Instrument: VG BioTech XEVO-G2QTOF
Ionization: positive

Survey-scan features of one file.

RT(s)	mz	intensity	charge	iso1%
360	734.373	1.7e2	-	-
360	135.118	1.3e2	-	-
360	440.300	2.7e2	-	-
360	249.182	2.2e2	-	-
360	457.291	2.0e2	-	-
360	539.271	1.8e2	-	-
360	219.181	1.4e2	-	-
360	467.234	5.2e2	-	-
360	605.238	4.8e2	1	41
360	424.299	4.6e2	-	-
360	587.224	4.5e2	-	-
360	449.224	4.2e2	-	-
360	439.293	3.3e2	-	-
360	235.171	3.0e2	-	-
360	691.364	2.8e2	-	-
360	625.267	2.6e2	-	-
360	450.238	2.2e2	-	-
360	139.110	1.9e2	-	-
360	609.300	1.8e2	-	-
360	321.240	1.4e2	-	-
360	767.405	1.4e2	-	-
360	151.076	1.3e2	-	-
361	541.220	7.8e2	-	-
361	587.238	5.8e2	-	-
361	546.307	4.9e2	-	-
361	459.301	4.2e2	-	-
361	1009.557	3.4e2	-	-
361	317.172	3.2e2	-	-
361	533.271	3.1e2	-	-
361	551.271	1.8e2	-	-
361	689.368	1.6e2	-	-
361	163.037	1.5e2	-	-
361	765.354	1.4e2	-	-
364	533.215	7.2e2	-	-
364	749.384	7.1e2	-	-
364	193.123	5.5e2	-	-
364	303.230	5.1e2	-	-
364	733.378	2.2e2	-	-
364	690.366	1.9e2	-	-
365	151.111	3.5e2	-	-
365	133.102	3.2e2	-	-
365	533.224	3.1e2	-	-
365	485.330	1.4e2	-	-
365	269.225	7.9e2	-	-
365	603.353	4.0e2	-	-
365	551.293	2.8e2	-	-
365	558.293	2.7e2	-	-
365	641.247	1.5e2	-	-
365	552.282	1.4e2	-	-
366	625.251	3.6e2	-	-
366	1155.178	2.4e2	-	-
366	302.217	2.4e2	-	-
366	207.063	2.3e2	-	-
366	90.505	1.3e2	-	-
366	158.960	5.5e2	-	-
366	453.265	4.2e2	-	-
366	553.252	3.5e2	-	-
366	159.117	2.1e2	-	-
366	288.242	1.8e2	-	-
366	501.244	1.8e2	-	-
366	455.274	1.7e2	-	-
366	553.299	5.5e2	-	-
366	365.144	2.8e2	-	-
366	339.108	2.8e2	-	-
366	323.256	2.8e2	-	-
366	571.311	2.7e2	-	-
366	193.157	1.8e2	-	-
366	181.122	1.7e2	-	-
366	121.098	1.7e2	-	-
366	465.231	1.3e2	-	-
366	163.144	1.3e2	-	-
366	169.120	1.3e2	-	-
366	431.211	1.2e2	-	-
367	535.297	5.9e2	-	-
367	536.245	3.4e2	-	-
367	453.274	3.0e2	-	-
367	576.296	3.0e2	-	-
367	603.338	2.0e2	-	-
367	215.178	2.0e2	-	-
367	186.957	1.9e2	-	-
367	503.257	1.7e2	-	-
367	588.333	2.2e2	-	-
367	525.281	2.0e2	-	-
367	565.209	1.4e2	-	-
367	405.291	1.3e2	-	-
367	204.184	2.8e2	-	-
367	470.268	2.1e2	-	-
367	523.189	2.1e2	-	-
367	123.117	1.9e2	-	-
367	267.177	1.9e2	-	-
367	610.283	1.8e2	-	-
367	119.086	1.4e2	-	-
368	112.017	5.5e2	-	-
368	553.309	3.9e2	-	-
368	153.125	2.4e2	-	-
368	583.331	2.2e2	-	-
368	701.328	2.0e2	-	-
368	609.293	1.7e2	-	-
368	323.264	1.7e2	-	-
368	737.338	1.5e2	-	-
